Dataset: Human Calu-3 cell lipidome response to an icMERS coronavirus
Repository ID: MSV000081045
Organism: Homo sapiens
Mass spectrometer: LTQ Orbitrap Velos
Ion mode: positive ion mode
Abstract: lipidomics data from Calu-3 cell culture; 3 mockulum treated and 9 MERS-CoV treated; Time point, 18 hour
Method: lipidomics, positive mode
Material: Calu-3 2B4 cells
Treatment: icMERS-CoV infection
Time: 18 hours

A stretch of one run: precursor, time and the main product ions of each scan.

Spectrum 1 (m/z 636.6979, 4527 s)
idx	m/z	intensidad
1	619.754	47
2	618.829	100
3	581.296	26
4	576.357	7
5	548.748	42
6	482.701	6
7	356.442	9
8	324.400	13
9	282.329	20
10	254.322	7

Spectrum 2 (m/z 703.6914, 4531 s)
idx	m/z	intensidad
1	687.663	9
2	686.731	52
3	685.627	100
4	667.535	10
5	645.439	17
6	643.589	19
7	365.350	34
8	364.364	38
9	339.335	11
10	183.975	48

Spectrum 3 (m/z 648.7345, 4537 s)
idx	m/z	intensidad
1	631.552	100

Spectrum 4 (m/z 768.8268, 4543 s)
idx	m/z	intensidad
1	768.829	100
2	710.915	1
3	709.511	1
4	398.994	1
5	184.073	4
6	146.982	1

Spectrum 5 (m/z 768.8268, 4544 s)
idx	m/z	intensidad
1	751.671	36
2	750.676	24
3	725.632	13
4	710.898	98
5	709.673	100
6	627.593	82
7	523.601	25
8	509.602	13
9	495.514	14
10	184.082	20

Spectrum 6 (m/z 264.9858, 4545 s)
idx	m/z	intensidad
1	264.986	71
2	251.983	4
3	247.972	6
4	247.242	13
5	241.987	5
6	223.978	28
7	222.976	100
8	221.992	17
9	97.101	3
10	95.085	4

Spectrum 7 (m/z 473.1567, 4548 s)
idx	m/z	intensidad
1	456.298	5
2	455.431	27
3	454.426	10
4	437.399	6
5	417.314	65
6	415.372	8
7	414.171	4
8	413.198	10
9	237.048	100
10	195.020	8

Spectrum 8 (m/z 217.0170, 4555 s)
idx	m/z	intensidad
1	199.084	39
2	189.110	7
3	175.226	6
4	173.072	30
5	161.166	9
6	158.067	10
7	157.020	100
8	155.092	41
9	115.060	8
10	59.039	13

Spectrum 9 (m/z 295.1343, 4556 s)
idx	m/z	intensidad
1	278.187	17
2	277.202	100
3	276.224	14
4	252.905	9
5	249.308	7
6	237.155	21
7	235.098	23
8	207.115	7
9	179.080	10
10	123.086	9

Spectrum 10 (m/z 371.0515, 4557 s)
idx	m/z	intensidad
1	355.283	5
2	354.344	11
3	353.364	5
4	314.962	11
5	313.991	100
6	313.117	4

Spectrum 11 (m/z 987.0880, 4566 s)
idx	m/z	intensidad
1	970.063	100
2	969.000	73
3	952.185	7
4	950.058	7
5	928.981	5
6	927.987	5
7	927.034	19
8	824.725	8
9	687.796	10
10	603.655	6

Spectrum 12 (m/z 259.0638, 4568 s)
idx	m/z	intensidad
1	242.199	23
2	241.134	100
3	240.230	24
4	217.048	43
5	214.187	8
6	203.242	8
7	202.236	7
8	201.199	12
9	199.113	46
10	157.005	20

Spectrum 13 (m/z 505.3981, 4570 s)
idx	m/z	intensidad
1	497.507	11
2	496.830	28
3	488.353	30
4	487.459	100
5	486.689	9
6	469.423	10
7	461.348	10
8	447.241	24
9	445.260	31
10	443.371	10

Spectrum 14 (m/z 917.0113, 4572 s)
idx	m/z	intensidad
1	917.012	100
2	900.655	10
3	899.963	78
4	898.948	65
5	898.314	14
6	859.074	49
7	857.667	15
8	856.779	14
9	831.560	7
10	615.387	8

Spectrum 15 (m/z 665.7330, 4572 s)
idx	m/z	intensidad
1	665.735	100
2	647.725	6
3	646.722	9
4	577.646	7
5	353.397	6
6	352.393	20
7	339.381	5
8	338.378	8
9	283.318	4
10	282.315	7

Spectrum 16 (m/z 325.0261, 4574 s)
idx	m/z	intensidad
1	266.989	100
2	266.005	43
3	224.979	34
4	223.978	7
5	222.993	5

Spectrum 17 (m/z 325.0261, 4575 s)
idx	m/z	intensidad
1	309.165	26
2	308.207	73
3	307.181	53
4	289.286	9
5	284.160	9
6	281.238	9
7	268.233	11
8	267.043	33
9	266.033	100
10	264.913	29

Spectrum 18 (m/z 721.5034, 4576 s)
idx	m/z	intensidad
1	357.391	11
2	356.388	100
3	338.382	5
4	240.050	3
5	185.076	8
6	184.073	78

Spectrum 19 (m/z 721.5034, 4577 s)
idx	m/z	intensidad
1	703.692	7
2	661.536	4
3	357.420	55
4	356.419	100

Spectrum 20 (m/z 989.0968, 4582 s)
idx	m/z	intensidad
1	971.889	100
2	970.871	75
3	953.130	17
4	930.908	17
5	929.784	20
6	916.972	18
7	904.580	15
8	715.811	31
9	689.833	28
10	603.550	14

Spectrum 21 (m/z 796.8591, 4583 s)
idx	m/z	intensidad
1	796.860	100
2	184.073	3

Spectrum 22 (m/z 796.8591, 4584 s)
idx	m/z	intensidad
1	795.157	22
2	779.722	46
3	778.702	29
4	738.605	47
5	737.622	100
6	736.873	20
7	551.556	70
8	537.633	26
9	523.510	88
10	184.023	19

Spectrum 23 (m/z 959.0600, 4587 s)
idx	m/z	intensidad
1	942.135	100
2	941.093	63
3	940.458	13
4	922.918	12
5	900.982	55
6	899.712	22
7	898.663	17
8	874.650	14
9	659.642	17
10	576.640	13

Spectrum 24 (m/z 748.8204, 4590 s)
idx	m/z	intensidad
1	398.993	7
2	385.272	4
3	338.377	26
4	300.326	100
5	185.077	7
6	184.073	54

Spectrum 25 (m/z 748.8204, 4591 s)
idx	m/z	intensidad
1	731.714	7
2	730.682	9
3	705.642	3
4	690.825	5
5	385.409	4
6	364.402	8
7	300.348	100
8	184.046	5

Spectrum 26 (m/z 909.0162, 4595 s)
idx	m/z	intensidad
1	850.962	14
2	764.863	10
3	674.948	34
4	625.528	7
5	607.561	7
6	605.538	8
7	400.996	21
8	398.992	12
9	283.019	12
10	184.073	100

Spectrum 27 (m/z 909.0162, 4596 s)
idx	m/z	intensidad
1	891.830	18
2	890.807	16
3	850.972	100
4	849.722	20
5	848.901	10
6	824.533	13
7	635.718	11
8	627.634	19
9	625.518	22
10	607.616	14

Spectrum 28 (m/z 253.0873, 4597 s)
idx	m/z	intensidad
1	236.168	15
2	235.128	94
3	217.204	10
4	211.012	100
5	207.201	8
6	196.237	23
7	195.030	24
8	192.999	57
9	169.010	7
10	138.096	11

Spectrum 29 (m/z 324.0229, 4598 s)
idx	m/z	intensidad
1	307.220	36
2	306.255	100
3	305.253	92
4	282.196	13
5	281.272	16
6	266.232	24
7	265.104	40
8	264.171	53
9	239.039	15
10	179.112	13

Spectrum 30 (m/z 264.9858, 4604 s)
idx	m/z	intensidad
1	264.986	70
2	251.983	3
3	247.971	5
4	247.242	10
5	241.987	4
6	223.978	24
7	222.976	100
8	221.992	15
9	135.117	3

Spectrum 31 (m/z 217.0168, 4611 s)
idx	m/z	intensidad
1	200.036	6
2	199.036	48
3	189.094	5
4	175.034	11
5	172.980	34
6	157.011	100
7	154.999	41
8	147.154	6
9	115.043	10
10	59.014	26

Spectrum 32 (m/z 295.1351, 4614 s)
idx	m/z	intensidad
1	278.256	14
2	277.207	100
3	276.265	12
4	259.219	15
5	253.126	7
6	249.289	8
7	237.149	15
8	235.134	20
9	207.143	10
10	179.080	13

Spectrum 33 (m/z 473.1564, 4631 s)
idx	m/z	intensidad
1	417.219	55
2	361.157	59
3	341.155	4
4	305.093	13
5	237.083	21
6	209.077	5
7	195.036	100
8	116.968	21
9	104.992	5
10	103.075	7

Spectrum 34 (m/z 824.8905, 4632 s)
idx	m/z	intensidad
1	825.373	1
2	825.297	1
3	825.223	1
4	825.157	1
5	824.892	100
6	824.636	1
7	824.505	1
8	824.442	1
9	823.880	39

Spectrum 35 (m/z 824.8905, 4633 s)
idx	m/z	intensidad
1	823.104	28
2	807.784	31
3	806.857	29
4	767.071	72
5	765.732	72
6	551.697	100
7	537.655	15
8	523.625	15

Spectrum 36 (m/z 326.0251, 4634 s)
idx	m/z	intensidad
1	266.989	100
2	266.006	41
3	224.979	32
4	223.978	6
5	222.993	4

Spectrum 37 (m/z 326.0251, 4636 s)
idx	m/z	intensidad
1	309.290	19
2	308.299	64
3	307.306	44
4	290.261	9
5	284.083	9
6	268.216	10
7	267.100	30
8	265.990	100
9	265.122	15
10	181.140	9

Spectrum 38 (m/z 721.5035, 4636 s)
idx	m/z	intensidad
1	521.587	6
2	520.580	13
3	466.114	6
4	338.373	7
5	310.349	7
6	282.315	8
7	194.964	6
8	185.077	7
9	184.073	100
10	109.101	7

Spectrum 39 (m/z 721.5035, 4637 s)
idx	m/z	intensidad
1	704.751	28
2	703.719	100
3	702.816	28
4	663.465	23
5	662.592	11
6	661.582	69
7	660.799	15
8	521.488	14
9	520.608	14
10	184.070	23

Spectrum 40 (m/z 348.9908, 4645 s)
idx	m/z	intensidad
1	330.204	52
2	289.139	43
3	288.982	79
4	184.985	100
5	138.001	55
6	123.117	42
7	123.080	64
8	109.101	75
9	104.992	69
10	95.085	40

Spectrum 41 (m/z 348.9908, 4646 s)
idx	m/z	intensidad
1	332.318	9
2	331.279	100
3	330.287	19
4	307.248	10
5	305.294	13
6	303.292	14
7	291.138	18
8	289.217	29
9	267.167	10
10	261.260	10

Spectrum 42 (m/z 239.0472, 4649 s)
idx	m/z	intensidad
1	197.040	33
2	196.039	100
3	195.036	44
4	182.154	11
5	180.995	32
6	179.027	42
7	162.000	25
8	138.000	52
9	117.971	33
10	116.968	76

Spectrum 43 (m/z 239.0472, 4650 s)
idx	m/z	intensidad
1	222.175	9
2	221.150	34
3	197.004	37
4	195.994	68
5	195.023	32
6	182.203	7
7	181.050	6
8	179.012	100
9	178.176	5
10	133.063	5

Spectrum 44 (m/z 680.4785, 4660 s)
idx	m/z	intensidad
1	663.687	45
2	662.664	100
3	645.367	8
4	644.596	13
5	624.541	32
6	623.229	21
7	622.410	38
8	621.250	14
9	620.547	20
10	595.368	15

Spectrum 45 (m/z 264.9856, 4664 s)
idx	m/z	intensidad
1	264.987	77
2	247.972	3
3	247.242	6
4	223.978	17
5	222.976	100
6	221.992	11

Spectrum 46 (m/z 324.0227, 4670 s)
idx	m/z	intensidad
1	264.987	100
2	264.003	43
3	239.000	3
4	222.976	15
5	179.027	4

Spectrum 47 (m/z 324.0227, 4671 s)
idx	m/z	intensidad
1	307.299	30
2	306.199	100
3	305.249	49
4	288.217	14
5	266.130	19
6	265.074	43
7	264.119	63
8	263.169	25
9	180.028	15
10	179.045	16

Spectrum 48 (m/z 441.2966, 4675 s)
idx	m/z	intensidad
1	424.414	18
2	423.391	100
3	399.480	16
4	383.253	29
5	381.258	72
6	367.257	27
7	359.151	18
8	315.254	30
9	311.283	13
10	309.233	16

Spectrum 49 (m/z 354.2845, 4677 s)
idx	m/z	intensidad
1	337.283	28
2	336.246	26
3	296.190	4
4	294.242	8
5	174.993	52
6	102.985	100

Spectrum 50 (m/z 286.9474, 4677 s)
idx	m/z	intensidad
1	177.067	10
2	104.992	100

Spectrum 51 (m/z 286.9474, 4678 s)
idx	m/z	intensidad
1	270.182	14
2	269.116	56
3	268.246	11
4	245.189	11
5	244.040	19
6	241.074	9
7	228.997	18
8	227.048	20
9	213.047	10
10	104.892	100

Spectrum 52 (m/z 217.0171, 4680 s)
idx	m/z	intensidad
1	199.064	62
2	198.177	7
3	176.028	8
4	175.091	9
5	173.018	42
6	157.996	11
7	157.022	100
8	155.092	55
9	115.031	6
10	59.075	27

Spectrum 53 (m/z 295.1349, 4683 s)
idx	m/z	intensidad
1	278.236	15
2	277.232	100
3	259.202	8
4	253.182	10
5	237.091	28
6	235.043	25
7	221.147	7
8	179.135	19
9	137.136	7
10	123.055	7

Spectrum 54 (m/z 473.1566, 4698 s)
idx	m/z	intensidad
1	417.218	100
2	361.156	39
3	325.162	7
4	296.939	4
5	237.083	57
6	195.036	84
7	128.088	4
8	116.967	9
9	104.992	10
10	103.075	12

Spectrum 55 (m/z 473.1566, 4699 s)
idx	m/z	intensidad
1	455.348	29
2	454.372	7
3	417.243	60
4	415.183	12
5	413.342	9
6	412.709	5
7	388.208	5
8	385.296	5
9	237.017	100
10	194.958	8

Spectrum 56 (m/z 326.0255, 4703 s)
idx	m/z	intensidad
1	267.993	7
2	267.010	26
3	266.986	100
4	266.005	20
5	249.974	15
6	233.036	8
7	224.979	57
8	223.994	29
9	183.023	5
10	98.984	11

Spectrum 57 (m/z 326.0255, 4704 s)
idx	m/z	intensidad
1	309.297	31
2	308.278	12
3	285.234	13
4	267.036	100
5	253.212	8
6	251.073	36
7	245.087	7
8	197.143	9
9	136.999	8
10	133.002	7

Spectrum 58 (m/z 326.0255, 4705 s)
idx	m/z	intensidad
1	266.989	100
2	266.006	40
3	224.979	34
4	223.978	6
5	222.993	4

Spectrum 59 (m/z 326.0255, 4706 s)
idx	m/z	intensidad
1	309.321	17
2	308.251	56
3	307.312	45
4	289.251	8
5	284.069	9
6	268.098	11
7	267.129	34
8	266.002	100
9	265.150	12
10	181.063	8

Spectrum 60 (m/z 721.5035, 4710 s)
idx	m/z	intensidad
1	704.744	18
2	703.695	100
3	702.708	32
4	663.440	45
5	662.367	19
6	661.340	75
7	637.234	20
8	636.274	31
9	597.301	23
10	184.082	26

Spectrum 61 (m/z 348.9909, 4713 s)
idx	m/z	intensidad
1	331.259	100
2	330.302	7
3	313.222	7
4	305.296	8
5	291.208	25
6	289.088	22
7	267.015	11
8	247.218	9
9	187.082	8
10	123.089	8

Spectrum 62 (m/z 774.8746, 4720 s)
idx	m/z	intensidad
1	774.878	100
2	184.073	1

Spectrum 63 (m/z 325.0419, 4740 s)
idx	m/z	intensidad
1	308.272	10
2	307.287	96
3	306.267	29
4	289.270	16
5	283.200	12
6	279.233	15
7	267.072	27
8	266.084	20
9	265.052	100
10	180.997	17

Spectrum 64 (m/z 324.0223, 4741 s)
idx	m/z	intensidad
1	264.987	100
2	264.003	41
3	238.999	4
4	222.976	23
5	179.027	3

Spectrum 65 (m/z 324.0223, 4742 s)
idx	m/z	intensidad
1	307.140	38
2	306.179	100
3	305.240	89
4	282.098	21
5	266.103	20
6	264.992	54
7	264.042	77
8	263.132	16
9	180.070	18
10	179.075	18

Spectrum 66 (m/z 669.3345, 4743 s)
idx	m/z	intensidad
1	574.945	6
2	570.867	18
3	552.862	100
4	340.004	11
5	312.298	6
6	311.294	40
7	296.087	6
8	284.266	7
9	283.263	35
10	109.100	9

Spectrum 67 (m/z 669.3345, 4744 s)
idx	m/z	intensidad
1	652.543	18
2	651.709	28
3	651.046	19
4	612.052	17
5	610.974	100
6	609.255	26
7	587.254	9
8	311.287	18
9	295.287	23
10	283.322	18

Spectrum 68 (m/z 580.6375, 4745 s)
idx	m/z	intensidad
1	563.648	71
2	562.642	100
3	525.167	10
4	523.375	8
5	522.438	14
6	521.406	14
7	520.450	12
8	499.342	6
9	495.251	10
10	324.391	16

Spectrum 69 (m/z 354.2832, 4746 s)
idx	m/z	intensidad
1	337.265	31
2	336.231	21
3	296.192	4
4	295.048	3
5	294.168	6
6	175.023	52
7	103.005	100

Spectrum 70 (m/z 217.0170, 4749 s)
idx	m/z	intensidad
1	200.067	5
2	199.058	46
3	175.093	15
4	173.037	48
5	161.066	6
6	157.984	11
7	157.029	100
8	155.088	35
9	115.008	4
10	59.061	15

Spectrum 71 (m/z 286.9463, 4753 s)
idx	m/z	intensidad
1	177.067	14
2	104.992	100

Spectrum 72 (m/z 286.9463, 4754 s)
idx	m/z	intensidad
1	269.174	39
2	268.138	16
3	245.134	9
4	244.139	10
5	229.074	26
6	227.965	9
7	227.074	18
8	213.107	10
9	204.979	11
10	104.922	100

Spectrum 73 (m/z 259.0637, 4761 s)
idx	m/z	intensidad
1	242.022	42
2	241.128	100
3	231.198	18
4	216.992	86
5	216.128	19
6	200.987	19
7	199.087	21
8	176.920	16
9	171.038	17
10	156.845	38

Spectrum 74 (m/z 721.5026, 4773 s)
idx	m/z	intensidad
1	704.672	21
2	703.651	100
3	702.768	26
4	664.228	16
5	663.329	14
6	662.447	12
7	661.343	67
8	638.863	15
9	637.011	17
10	184.019	14

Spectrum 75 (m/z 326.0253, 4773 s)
idx	m/z	intensidad
1	267.992	8
2	267.010	22
3	266.986	100
4	266.005	18
5	249.974	16
6	233.036	12
7	224.979	78
8	223.994	39
9	153.070	7
10	98.984	16

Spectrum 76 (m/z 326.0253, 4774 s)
idx	m/z	intensidad
1	310.243	10
2	309.191	37
3	308.248	11
4	285.150	8
5	267.025	100
6	266.141	10
7	250.925	40
8	245.052	12
9	197.069	12
10	136.988	9

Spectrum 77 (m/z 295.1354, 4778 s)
idx	m/z	intensidad
1	278.254	18
2	277.208	100
3	267.182	10
4	253.225	13
5	251.197	9
6	249.243	6
7	237.164	27
8	235.154	28
9	179.121	15
10	123.044	8

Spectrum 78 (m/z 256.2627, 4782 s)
idx	m/z	intensidad
1	239.170	52
2	238.133	100
3	221.194	7
4	220.253	10
5	214.122	24
6	199.162	7
7	198.180	11
8	197.109	17
9	196.101	33
10	137.031	8

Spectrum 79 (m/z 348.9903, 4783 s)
idx	m/z	intensidad
1	332.318	11
2	331.298	100
3	330.345	13
4	313.204	8
5	307.157	16
6	291.125	17
7	289.169	18
8	267.055	16
9	235.210	8
10	205.003	8

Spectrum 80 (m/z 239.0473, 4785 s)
idx	m/z	intensidad
1	197.040	48
2	196.039	100
3	195.036	43
4	182.154	10
5	180.995	30
6	179.027	68
7	162.000	20
8	138.000	38
9	117.971	17
10	116.968	40

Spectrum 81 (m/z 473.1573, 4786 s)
idx	m/z	intensidad
1	417.218	64
2	361.156	65
3	305.093	15
4	296.940	9
5	237.083	27
6	209.078	6
7	195.036	100
8	116.968	20
9	104.992	10
10	103.075	11

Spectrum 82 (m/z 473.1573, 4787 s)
idx	m/z	intensidad
1	456.435	10
2	455.360	25
3	454.420	9
4	417.249	65
5	415.215	14
6	413.207	16
7	391.027	5
8	361.371	4
9	237.051	100
10	194.979	10

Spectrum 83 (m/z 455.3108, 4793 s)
idx	m/z	intensidad
1	438.398	25
2	437.347	100
3	397.266	37
4	395.215	51
5	373.112	35
6	371.109	24
7	369.872	17
8	329.199	23
9	325.130	22
10	267.171	21

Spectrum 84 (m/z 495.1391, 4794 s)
idx	m/z	intensidad
1	439.202	57
2	383.140	16
3	259.064	100

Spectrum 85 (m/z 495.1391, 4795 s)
idx	m/z	intensidad
1	477.386	20
2	476.557	9
3	439.203	100
4	437.312	6
5	435.321	11
6	413.304	6
7	383.163	5
8	259.009	93

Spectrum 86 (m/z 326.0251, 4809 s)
idx	m/z	intensidad
1	309.277	17
2	308.242	45
3	307.330	38
4	291.282	5
5	284.233	9
6	268.188	9
7	267.055	30
8	266.028	100
9	265.169	11
10	244.091	4

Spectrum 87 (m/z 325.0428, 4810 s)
idx	m/z	intensidad
1	308.259	11
2	307.252	89
3	306.231	28
4	289.248	12
5	279.277	13
6	267.092	30
7	266.051	28
8	265.043	100
9	264.286	15
10	180.989	15

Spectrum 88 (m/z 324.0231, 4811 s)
idx	m/z	intensidad
1	264.987	100
2	264.003	43
3	239.000	4
4	222.977	18
5	179.027	3

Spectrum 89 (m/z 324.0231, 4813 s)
idx	m/z	intensidad
1	307.277	32
2	306.249	100
3	305.213	58
4	282.032	12
5	265.041	43
6	264.022	57
7	263.163	18
8	239.024	11
9	180.007	14
10	178.987	20

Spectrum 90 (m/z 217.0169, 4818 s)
idx	m/z	intensidad
1	199.045	47
2	175.014	5
3	173.007	38
4	158.018	14
5	156.939	100
6	155.035	29
7	128.969	7
8	115.115	8
9	111.018	7
10	59.078	16

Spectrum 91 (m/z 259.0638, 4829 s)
idx	m/z	intensidad
1	242.101	24
2	241.183	46
3	240.249	16
4	217.010	100
5	216.206	15
6	215.102	12
7	199.157	23
8	198.108	11
9	177.085	10
10	156.866	36

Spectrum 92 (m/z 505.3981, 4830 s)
idx	m/z	intensidad
1	496.771	23
2	488.526	23
3	487.496	100
4	469.354	12
5	459.399	8
6	447.285	22
7	445.312	29
8	423.971	8
9	423.160	13
10	417.293	9

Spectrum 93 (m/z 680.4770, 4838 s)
idx	m/z	intensidad
1	663.458	46
2	662.615	100
3	661.900	18
4	624.452	30
5	623.260	35
6	622.290	37
7	620.473	48
8	619.289	20
9	599.327	16
10	595.293	33

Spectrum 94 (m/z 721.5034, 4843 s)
idx	m/z	intensidad
1	704.556	28
2	703.688	100
3	702.649	24
4	685.578	18
5	663.664	61
6	662.469	18
7	661.438	82
8	639.278	33
9	636.318	22
10	184.056	22

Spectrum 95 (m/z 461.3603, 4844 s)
idx	m/z	intensidad
1	461.366	100
2	443.383	78
3	401.187	42
4	321.193	41
5	307.173	41
6	303.136	61
7	289.021	63
8	155.077	44
9	141.128	63
10	99.053	40

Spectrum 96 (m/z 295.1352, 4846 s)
idx	m/z	intensidad
1	278.212	20
2	277.208	100
3	259.233	10
4	253.220	9
5	249.278	9
6	237.094	24
7	235.079	26
8	221.006	10
9	207.154	9
10	179.083	16

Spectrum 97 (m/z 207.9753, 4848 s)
idx	m/z	intensidad
1	191.202	45
2	190.168	100
3	189.200	17
4	180.216	13
5	167.031	13
6	166.117	43
7	165.098	14
8	164.056	16
9	146.970	13
10	110.149	13

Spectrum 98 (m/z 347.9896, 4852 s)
idx	m/z	intensidad
1	332.310	10
2	331.265	100
3	330.269	18
4	307.328	15
5	305.256	22
6	291.140	23
7	289.190	34
8	267.025	16
9	261.231	11
10	187.087	10

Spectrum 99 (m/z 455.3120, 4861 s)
idx	m/z	intensidad
1	438.426	27
2	437.394	100
3	397.187	17
4	395.332	44
5	373.146	31
6	371.211	20
7	370.306	19
8	367.352	18
9	329.259	20
10	315.195	27

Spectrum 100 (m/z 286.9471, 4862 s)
idx	m/z	intensidad
1	270.219	12
2	269.209	32
3	268.241	13
4	245.131	13
5	229.030	16
6	227.107	22
7	226.233	8
8	225.054	8
9	205.064	13
10	104.943	100

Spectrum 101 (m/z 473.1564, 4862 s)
idx	m/z	intensidad
1	417.218	100
2	397.820	5
3	361.157	32
4	320.962	6
5	296.942	6
6	237.083	52
7	195.036	70
8	123.042	5
9	104.992	12
10	103.075	5

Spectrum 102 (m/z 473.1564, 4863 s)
idx	m/z	intensidad
1	456.174	7
2	455.359	24
3	454.410	9
4	417.257	69
5	415.270	14
6	413.337	18
7	391.277	8
8	385.281	6
9	237.064	100
10	194.998	7

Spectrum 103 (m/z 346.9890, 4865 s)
idx	m/z	intensidad
1	329.273	100
2	319.245	14
3	311.262	14
4	305.172	39
5	290.205	13
6	289.204	32
7	287.177	29
8	265.008	16
9	259.299	28
10	187.037	31

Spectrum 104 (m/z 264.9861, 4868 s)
idx	m/z	intensidad
1	264.987	54
2	247.242	5
3	223.978	17
4	222.977	100
5	221.992	7

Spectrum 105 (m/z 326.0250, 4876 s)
idx	m/z	intensidad
1	267.993	7
2	267.010	24
3	266.986	100
4	266.006	16
5	249.974	13
6	233.036	5
7	224.979	58
8	223.995	26
9	153.069	3
10	98.984	14

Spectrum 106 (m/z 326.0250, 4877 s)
idx	m/z	intensidad
1	310.277	7
2	309.186	24
3	308.218	12
4	285.148	9
5	266.914	100
6	253.115	6
7	250.947	30
8	245.096	9
9	197.067	8
10	122.926	6

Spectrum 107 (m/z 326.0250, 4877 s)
idx	m/z	intensidad
1	266.989	100
2	266.006	45
3	224.979	18
4	223.978	4

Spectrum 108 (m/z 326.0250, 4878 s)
idx	m/z	intensidad
1	309.302	16
2	308.198	44
3	307.374	29
4	290.199	8
5	284.155	8
6	268.112	12
7	266.999	34
8	265.963	100
9	265.001	14
10	193.087	7

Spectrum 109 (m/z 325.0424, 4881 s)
idx	m/z	intensidad
1	308.121	12
2	307.211	100
3	306.261	29
4	289.246	14
5	283.169	12
6	267.135	29
7	265.993	23
8	264.990	91
9	237.164	9
10	180.891	13

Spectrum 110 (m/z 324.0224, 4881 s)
idx	m/z	intensidad
1	264.987	100
2	264.003	41
3	238.999	4
4	222.976	42

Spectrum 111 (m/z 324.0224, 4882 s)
idx	m/z	intensidad
1	307.258	38
2	306.294	100
3	305.262	94
4	282.130	15
5	279.220	18
6	266.171	24
7	265.121	58
8	264.106	70
9	263.176	32
10	179.036	20

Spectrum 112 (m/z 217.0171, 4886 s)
idx	m/z	intensidad
1	199.221	52
2	189.186	6
3	183.232	7
4	175.033	14
5	173.086	55
6	159.118	4
7	157.993	21
8	157.019	100
9	155.090	47
10	115.145	13

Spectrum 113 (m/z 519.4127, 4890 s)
idx	m/z	intensidad
1	502.456	13
2	501.501	100
3	477.450	12
4	475.364	9
5	461.404	33
6	459.214	43
7	445.322	11
8	435.200	12
9	434.243	12
10	431.331	10

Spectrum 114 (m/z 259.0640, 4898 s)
idx	m/z	intensidad
1	242.155	22
2	241.116	51
3	240.293	11
4	216.964	100
5	215.065	11
6	213.125	6
7	201.054	11
8	199.144	25
9	174.027	7
10	156.841	23

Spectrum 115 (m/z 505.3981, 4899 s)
idx	m/z	intensidad
1	496.896	28
2	488.426	29
3	487.478	100
4	463.373	11
5	461.357	7
6	447.238	25
7	445.252	48
8	423.148	20
9	421.029	8
10	420.091	10

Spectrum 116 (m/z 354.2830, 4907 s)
idx	m/z	intensidad
1	337.304	28
2	336.319	26
3	296.221	3
4	295.149	3
5	294.260	5
6	175.127	49
7	103.018	100

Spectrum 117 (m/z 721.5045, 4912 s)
idx	m/z	intensidad
1	712.465	21
2	704.651	53
3	703.659	100
4	702.822	33
5	663.437	32
6	662.571	29
7	661.504	77
8	636.509	25
9	633.611	21
10	469.374	20

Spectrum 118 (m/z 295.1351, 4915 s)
idx	m/z	intensidad
1	278.204	17
2	277.166	100
3	259.206	10
4	253.108	11
5	237.071	32
6	235.071	27
7	207.072	9
8	178.970	15
9	137.089	8
10	123.034	10
